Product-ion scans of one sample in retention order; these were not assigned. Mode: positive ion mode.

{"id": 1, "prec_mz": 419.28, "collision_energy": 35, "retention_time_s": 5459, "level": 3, "peaks": [[157.218,6],[260.226,4],[264.437,3],[280.458,16],[329.667,3],[359.393,39],[360.243,5],[373.570,6],[377.441,100],[391.851,3],[401.248,11]]}

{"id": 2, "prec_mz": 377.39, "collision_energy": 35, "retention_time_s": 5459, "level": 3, "peaks": [[115.095,17],[153.032,14],[196.158,20],[211.291,9],[263.687,14],[293.236,33],[331.670,11],[359.323,100]]}

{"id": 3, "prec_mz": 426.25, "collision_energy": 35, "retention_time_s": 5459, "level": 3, "peaks": [[327.360,7],[398.311,100]]}

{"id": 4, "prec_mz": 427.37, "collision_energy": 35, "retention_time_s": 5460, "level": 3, "peaks": [[137.519,2],[327.495,6],[328.419,6],[399.338,100]]}

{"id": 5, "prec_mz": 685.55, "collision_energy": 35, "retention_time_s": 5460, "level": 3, "peaks": [[227.023,25],[228.978,14],[245.256,5],[280.934,15],[295.475,8],[311.250,11],[326.201,8],[327.621,13],[340.182,12],[342.175,16],[360.107,20],[395.396,18],[396.505,4],[423.304,28],[441.096,86],[459.385,15],[461.597,8],[508.161,9],[526.512,14],[536.112,52],[536.755,18],[554.423,100],[626.332,8],[649.511,9],[667.498,36]]}

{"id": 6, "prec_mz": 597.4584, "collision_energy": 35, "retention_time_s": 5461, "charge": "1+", "peaks": [[337.219,8],[398.240,8],[426.303,100],[440.267,3],[561.275,2],[579.278,7]]}

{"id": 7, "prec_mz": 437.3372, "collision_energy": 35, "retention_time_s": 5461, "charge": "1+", "peaks": [[128.963,2],[175.099,19],[280.230,2],[359.276,5],[377.340,31],[419.309,100]]}

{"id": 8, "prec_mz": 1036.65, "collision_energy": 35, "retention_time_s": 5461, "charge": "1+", "peaks": [[328.221,2],[352.263,7],[395.368,3],[441.233,9],[455.310,2],[465.038,7],[507.868,4],[554.302,13],[570.369,3],[572.393,3],[578.318,14],[596.403,6],[659.291,9],[663.314,2],[667.420,8],[671.370,5],[677.356,19],[685.493,100],[691.230,4],[709.480,2],[745.614,2],[778.596,3],[792.507,9],[808.341,5],[859.747,3],[877.508,15],[887.383,5],[903.687,3],[905.353,48],[923.590,4],[973.031,3],[1000.159,4],[1008.457,5],[1018.538,75]]}

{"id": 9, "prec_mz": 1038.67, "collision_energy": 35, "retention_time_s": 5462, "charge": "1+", "peaks": [[326.245,4],[342.146,5],[441.404,6],[449.052,4],[467.263,6],[536.327,7],[554.232,7],[562.397,7],[578.041,6],[580.243,16],[598.446,5],[649.325,5],[667.518,17],[677.327,6],[679.008,17],[679.617,8],[685.453,85],[686.478,17],[687.488,21],[697.486,5],[792.523,4],[794.642,5],[810.318,5],[810.964,4],[812.563,5],[834.963,7],[861.625,7],[876.461,4],[889.633,6],[906.955,9],[907.617,16],[925.553,12],[965.253,5],[1002.644,10],[1019.450,11],[1020.616,100]]}

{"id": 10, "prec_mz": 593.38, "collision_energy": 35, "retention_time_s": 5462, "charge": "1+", "peaks": [[384.202,6],[394.342,4],[412.273,100],[574.697,2],[575.425,2],[584.117,3]]}

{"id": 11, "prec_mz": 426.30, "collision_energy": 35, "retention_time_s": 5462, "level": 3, "peaks": [[327.282,6],[398.261,100]]}

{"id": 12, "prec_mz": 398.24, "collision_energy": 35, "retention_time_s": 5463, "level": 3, "peaks": [[301.374,4],[327.323,100]]}

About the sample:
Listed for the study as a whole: food metagenome, blank sample
Mass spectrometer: LTQ-FT (Thermo Fisher Scientific)
Run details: organism: food metagenome; food: Natto
Dataset: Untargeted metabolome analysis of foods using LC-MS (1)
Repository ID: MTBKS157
